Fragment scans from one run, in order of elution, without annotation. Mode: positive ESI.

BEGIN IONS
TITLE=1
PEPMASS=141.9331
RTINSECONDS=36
82.990 12
83.908 10
84.946 22
97.940 100
98.943 7
99.928 10
111.046 13
113.935 22
114.926 12
118.916 10
119.001 12
125.962 8
126.944 7
141.937 19
END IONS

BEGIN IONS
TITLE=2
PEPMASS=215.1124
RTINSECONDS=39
84.928 27
128.959 10
133.907 10
146.952 9
157.066 12
159.977 5
172.956 7
172.981 8
173.912 13
174.080 10
176.005 11
178.005 9
196.838 12
198.077 11
212.903 7
215.109 100
END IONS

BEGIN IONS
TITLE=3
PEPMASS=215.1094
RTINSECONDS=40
92.922 11
100.964 12
127.007 12
131.904 9
151.951 10
157.027 12
157.054 17
158.048 10
161.899 12
173.086 14
186.894 5
187.042 9
199.089 25
215.113 100
END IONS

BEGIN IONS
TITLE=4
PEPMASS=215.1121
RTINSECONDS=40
80.913 5
101.954 5
112.962 6
117.027 5
125.966 8
126.961 4
131.890 5
140.894 4
151.898 6
157.007 4
173.090 11
174.093 6
174.969 5
176.919 6
177.895 4
180.965 4
181.983 5
185.060 2
196.903 5
198.932 5
198.958 5
206.066 4
215.113 100
END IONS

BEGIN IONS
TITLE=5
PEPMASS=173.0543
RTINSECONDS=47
83.867 9
84.928 31
87.982 13
101.032 7
103.980 13
108.959 5
121.994 6
125.961 6
131.909 26
131.979 100
132.909 10
138.906 7
139.907 6
143.971 7
149.916 16
149.992 49
150.991 11
154.071 7
154.975 9
END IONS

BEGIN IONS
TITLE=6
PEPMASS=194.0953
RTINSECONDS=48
85.034 7
89.027 7
100.914 5
118.916 6
128.910 10
135.020 19
135.093 6
140.903 4
146.950 17
147.058 4
148.987 6
161.940 4
170.937 5
178.868 4
179.899 5
194.099 100
END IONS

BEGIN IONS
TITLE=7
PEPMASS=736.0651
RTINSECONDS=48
115.012 13
333.943 7
384.734 7
420.786 9
444.742 4
462.862 5
478.854 7
480.817 7
485.230 6
507.335 6
507.750 6
529.304 4
536.902 6
540.433 6
542.598 6
580.794 4
590.765 7
602.011 5
623.989 4
624.808 7
639.788 4
644.013 100
645.004 8
645.033 12
646.010 4
647.011 6
648.603 7
661.685 4
661.742 6
667.748 7
681.915 4
734.363 6
END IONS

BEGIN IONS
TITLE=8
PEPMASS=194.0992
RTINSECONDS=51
97.033 8
107.025 7
109.914 6
111.089 5
119.057 5
128.990 6
135.018 24
136.027 6
146.950 8
151.921 6
152.998 8
164.964 17
175.053 9
176.997 8
188.104 7
194.098 100
END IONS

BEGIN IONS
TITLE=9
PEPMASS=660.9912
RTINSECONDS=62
141.042 62
288.054 44
349.004 100
370.794 64
408.701 76
427.054 42
438.939 84
447.774 52
456.792 42
475.820 88
504.305 78
512.762 68
512.999 46
529.796 68
546.845 70
572.292 48
574.323 62
599.200 56
644.038 42
END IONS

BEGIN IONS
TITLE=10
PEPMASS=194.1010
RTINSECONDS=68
107.021 9
112.961 9
128.962 7
130.981 9
134.918 18
135.019 51
136.027 8
146.009 8
148.991 6
151.925 11
154.933 6
165.048 8
170.944 7
170.970 17
171.947 10
194.098 100
END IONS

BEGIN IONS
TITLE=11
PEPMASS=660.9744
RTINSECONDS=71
238.090 71
271.939 75
334.863 46
344.860 54
360.846 62
385.791 77
439.289 100
448.944 46
491.265 77
491.991 40
504.720 60
522.262 69
540.458 94
541.996 38
548.882 56
549.174 50
567.041 50
570.786 46
582.742 58
595.286 50
601.053 46
604.682 35
616.769 69
618.976 44
619.028 60
632.718 33
634.341 48
640.998 75
641.513 71
642.861 50
END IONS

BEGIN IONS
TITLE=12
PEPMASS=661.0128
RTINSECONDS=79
84.997 82
185.029 69
189.934 71
219.882 65
228.890 94
245.923 65
289.925 55
342.942 57
364.775 75
388.827 84
398.845 82
402.855 49
437.429 84
471.742 43
487.093 98
505.244 41
508.854 51
515.367 94
515.823 73
522.730 47
525.764 100
545.218 88
552.775 84
559.966 45
566.798 45
582.016 59
586.994 61
592.041 47
592.313 73
602.026 39
609.946 80
622.022 86
641.002 86
END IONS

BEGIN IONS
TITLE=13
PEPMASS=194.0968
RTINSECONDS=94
80.913 9
89.028 8
101.922 8
107.040 5
125.942 5
125.959 6
130.979 12
135.018 74
136.908 8
136.925 8
151.076 9
152.962 7
154.945 5
156.867 7
164.986 7
170.953 9
171.934 8
174.993 5
176.984 9
181.992 6
194.098 100
END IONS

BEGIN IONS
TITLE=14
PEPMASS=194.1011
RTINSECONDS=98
84.929 4
111.088 6
117.971 5
119.920 7
135.020 28
135.079 3
135.940 5
139.100 8
152.925 3
158.977 6
170.950 13
172.958 5
173.006 4
174.949 6
181.977 8
194.099 100
END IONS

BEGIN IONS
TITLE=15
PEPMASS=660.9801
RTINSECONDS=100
248.866 37
306.852 35
309.119 33
352.827 28
374.994 41
475.831 35
488.430 20
496.707 37
535.722 36
546.333 46
549.708 35
558.922 24
562.328 34
577.994 58
583.997 47
590.801 33
605.207 35
613.716 33
623.023 30
641.006 100
651.009 39
660.987 36
END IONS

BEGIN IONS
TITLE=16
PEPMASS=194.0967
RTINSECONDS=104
95.053 5
110.948 5
112.963 5
120.834 7
130.975 11
132.069 6
134.999 3
135.021 22
135.090 2
136.023 5
143.975 5
148.970 7
170.953 3
174.954 8
180.890 4
194.098 100
END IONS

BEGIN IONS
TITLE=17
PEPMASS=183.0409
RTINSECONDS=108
84.930 9
97.035 8
97.940 100
98.941 15
113.937 29
122.923 11
123.056 10
125.959 9
128.913 8
131.950 6
133.924 8
134.905 9
141.055 7
141.934 88
142.139 7
142.943 8
145.903 7
154.881 8
156.042 5
158.950 15
159.948 46
160.954 8
183.042 17
END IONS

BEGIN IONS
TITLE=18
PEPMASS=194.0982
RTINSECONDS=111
84.928 7
90.953 7
109.028 9
110.078 8
125.963 8
135.018 50
147.933 7
148.988 7
151.930 10
152.923 5
171.001 8
174.979 8
176.956 7
176.988 9
194.102 100
END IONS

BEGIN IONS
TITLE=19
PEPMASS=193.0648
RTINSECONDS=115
84.930 21
89.024 11
99.962 16
101.921 13
109.964 15
131.977 21
135.021 100
148.960 15
152.939 17
168.962 23
174.960 19
175.943 16
177.002 26
193.067 37
END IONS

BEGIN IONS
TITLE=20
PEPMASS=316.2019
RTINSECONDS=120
81.038 7
84.049 11
90.946 17
102.062 17
133.075 9
156.869 9
170.931 11
180.931 11
185.157 5
197.060 8
216.867 11
228.960 8
229.058 11
234.925 13
235.967 11
240.127 12
250.925 8
276.339 12
283.875 8
288.025 8
292.844 5
301.055 5
311.890 8
316.204 100
END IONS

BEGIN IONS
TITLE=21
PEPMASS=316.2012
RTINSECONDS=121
86.923 9
102.063 85
107.058 11
115.010 7
123.090 39
128.080 6
139.983 4
176.986 6
180.922 6
184.154 7
199.963 8
202.074 5
206.913 10
208.959 7
214.899 5
217.844 7
224.891 3
252.876 7
254.842 14
269.066 10
269.898 6
273.035 10
281.151 6
283.099 8
289.048 4
290.348 10
316.202 100
END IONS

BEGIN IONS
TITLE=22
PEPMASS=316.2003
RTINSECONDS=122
95.055 8
102.063 51
115.013 8
120.972 3
123.092 13
124.094 7
128.076 10
128.931 4
140.049 4
140.892 5
182.880 4
183.079 4
184.145 4
195.892 4
199.127 3
210.904 3
218.914 4
232.916 5
236.941 5
237.861 4
240.986 4
246.902 4
248.892 4
250.913 6
253.924 4
257.130 4
258.942 3
270.142 3
274.902 4
278.944 8
279.933 7
286.066 5
294.925 4
299.185 3
309.887 4
316.200 100
END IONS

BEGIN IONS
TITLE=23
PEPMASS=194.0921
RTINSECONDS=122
106.936 53
115.931 28
126.931 43
130.972 38
134.961 31
135.022 100
138.983 56
148.962 25
149.943 64
151.913 56
154.921 51
165.050 46
168.071 61
170.941 47
177.978 29
188.906 31
END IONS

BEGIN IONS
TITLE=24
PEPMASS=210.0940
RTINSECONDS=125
83.057 6
84.928 7
112.966 3
125.065 6
126.968 5
144.993 6
148.057 5
148.984 4
149.059 5
151.058 6
151.940 7
153.096 2
158.976 6
164.048 17
165.055 13
168.952 5
171.967 6
182.058 5
186.941 7
187.011 5
189.012 5
191.010 7
192.080 5
193.090 100
198.022 3
210.097 7
END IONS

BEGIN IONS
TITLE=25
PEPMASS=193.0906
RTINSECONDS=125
82.947 8
107.953 12
111.979 15
117.972 13
118.885 10
126.973 12
135.021 23
136.024 7
145.996 6
148.050 37
148.989 10
149.054 15
149.989 13
150.959 13
152.932 11
164.048 37
165.058 22
167.945 10
170.952 15
171.939 13
172.053 15
173.912 11
178.945 12
185.114 12
188.949 13
193.091 100
END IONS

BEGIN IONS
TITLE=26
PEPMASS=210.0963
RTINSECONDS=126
140.896 6
140.934 5
145.971 4
146.925 3
148.049 11
150.935 5
164.051 12
165.061 7
168.930 8
179.940 6
186.950 10
187.949 6
188.000 5
191.048 5
193.090 100
194.098 23
195.063 4
196.940 5
202.919 7
210.095 13
END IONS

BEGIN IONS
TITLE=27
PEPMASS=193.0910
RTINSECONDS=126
80.962 13
92.992 22
110.950 17
121.945 18
123.012 29
125.940 19
134.922 12
135.018 100
141.947 18
148.050 12
148.958 20
148.977 16
156.985 10
161.954 21
162.973 13
164.044 13
165.055 62
170.953 20
193.089 92
END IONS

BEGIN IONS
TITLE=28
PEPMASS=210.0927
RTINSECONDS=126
125.068 6
126.927 5
136.049 7
146.974 8
148.052 31
150.106 8
154.978 9
164.051 9
165.056 44
168.932 4
184.950 9
186.959 4
191.052 8
192.073 5
192.917 7
193.091 100
194.095 14
195.133 6
210.090 16
END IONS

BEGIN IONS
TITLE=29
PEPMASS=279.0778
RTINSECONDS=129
80.916 1
92.020 6
108.017 10
122.042 1
124.061 25
125.064 2
134.875 1
152.919 1
155.989 23
156.995 2
157.985 1
158.910 1
174.002 4
186.013 15
186.880 1
187.013 1
204.024 16
204.872 1
205.026 3
206.019 1
209.056 1
211.078 1
213.093 4
213.911 1
214.091 1
215.908 1
218.885 1
219.058 1
222.883 1
242.945 2
244.939 1
246.904 1
250.865 1
257.022 1
277.086 1
279.078 100
END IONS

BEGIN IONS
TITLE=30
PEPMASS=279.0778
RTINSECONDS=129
92.019 8
93.027 1
94.036 1
108.016 6
109.020 1
122.043 1
124.061 22
125.066 2
155.989 15
156.992 2
157.984 2
186.014 19
187.013 1
188.015 1
196.068 1
204.025 17
205.028 1
206.021 1
213.096 5
214.099 1
279.077 100
END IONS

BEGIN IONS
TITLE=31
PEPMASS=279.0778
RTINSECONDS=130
92.019 4
93.025 1
94.035 1
108.017 6
109.019 1
122.045 1
124.061 20
125.066 2
155.989 15
156.991 2
157.988 1
186.013 17
187.017 1
196.068 1
204.025 15
205.028 1
213.096 4
214.099 1
279.078 100
END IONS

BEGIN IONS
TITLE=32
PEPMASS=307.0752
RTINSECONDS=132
93.007 12
109.033 6
110.950 13
120.020 11
123.053 11
124.060 36
140.885 11
148.987 6
158.904 11
161.018 13
163.021 8
176.984 15
183.985 33
199.989 15
212.994 10
213.100 8
214.084 10
218.921 8
223.079 10
234.949 5
235.029 12
241.094 26
251.115 12
253.061 10
264.828 13
305.099 5
305.135 19
307.076 100
END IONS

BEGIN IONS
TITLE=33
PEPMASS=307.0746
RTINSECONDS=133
105.039 11
108.014 9
120.019 24
123.051 23
124.060 20
132.970 9
148.029 10
150.984 9
153.072 10
156.909 9
173.041 11
183.984 15
184.989 12
186.008 10
202.886 8
204.026 17
205.028 7
218.036 9
219.115 11
232.844 7
241.089 14
243.975 6
245.940 9
256.982 14
257.865 9
268.794 9
268.996 8
275.898 10
278.003 9
279.079 20
282.923 13
292.024 12
304.905 7
305.141 12
305.234 8
307.075 100
END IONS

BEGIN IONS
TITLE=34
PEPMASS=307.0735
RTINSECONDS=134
84.928 5
93.003 6
101.033 7
108.017 5
120.018 10
121.963 5
124.060 7
126.945 10
145.079 5
148.040 7
153.031 9
155.918 8
172.964 8
172.991 6
174.001 6
183.987 14
186.020 5
186.982 9
212.089 6
216.983 7
241.094 20
241.823 3
247.012 10
249.096 5
265.906 7
273.935 5
277.854 6
283.853 6
285.928 7
286.839 6
290.061 8
291.019 7
305.112 6
305.146 8
305.230 7
307.075 100
END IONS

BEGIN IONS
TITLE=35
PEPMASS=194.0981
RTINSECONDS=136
84.929 8
107.061 8
116.903 7
117.970 8
135.018 42
145.993 8
151.073 8
152.937 8
153.925 5
159.075 6
172.869 7
176.990 7
179.071 8
194.100 100
END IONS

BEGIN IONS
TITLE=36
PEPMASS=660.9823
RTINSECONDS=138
115.008 16
185.069 23
197.873 13
232.909 18
269.051 11
309.120 26
329.236 13
376.863 18
398.169 11
401.864 9
431.897 25
452.271 19
462.712 17
477.360 9
483.818 16
485.724 19
496.807 11
506.803 21
513.838 13
517.947 22
538.816 11
541.939 25
566.345 25
570.921 22
578.285 33
589.126 13
603.024 19
610.280 14
620.827 21
625.750 9
641.489 22
660.991 100
END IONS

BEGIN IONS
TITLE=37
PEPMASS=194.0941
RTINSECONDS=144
84.998 4
107.021 3
107.930 3
109.929 4
112.961 2
113.913 5
135.022 23
143.038 3
150.837 2
151.923 4
152.922 5
156.063 4
156.936 3
158.993 3
176.986 3
178.139 3
194.098 100
END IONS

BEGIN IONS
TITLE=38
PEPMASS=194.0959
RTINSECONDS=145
84.929 6
87.950 9
97.035 7
117.971 5
130.977 6
135.019 25
136.957 6
137.031 7
147.006 7
149.074 9
151.941 7
152.931 8
164.959 8
167.001 7
176.990 8
181.030 6
194.099 100
END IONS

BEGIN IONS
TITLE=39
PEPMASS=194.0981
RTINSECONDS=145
84.932 15
114.978 7
119.847 6
135.020 40
151.925 7
152.019 5
152.916 4
153.942 5
154.000 6
166.066 8
174.965 6
183.892 5
194.097 100
END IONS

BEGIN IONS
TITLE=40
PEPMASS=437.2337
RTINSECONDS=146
87.017 16
140.892 10
166.955 11
207.835 9
230.865 11
234.821 10
236.906 10
247.859 10
274.872 11
293.969 13
298.924 15
304.027 9
313.960 8
318.872 8
325.123 15
333.157 9
334.857 22
340.947 8
347.931 7
348.934 11
354.912 12
367.858 9
368.415 11
370.034 12
378.110 10
384.281 8
384.313 17
386.833 10
396.217 8
408.337 10
410.970 9
411.799 11
418.994 8
424.024 9
435.235 20
437.227 100
END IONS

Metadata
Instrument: maXis
Sample: run type: blank
Title: 20200205 FecalKit LCMS Evaluation
Accession: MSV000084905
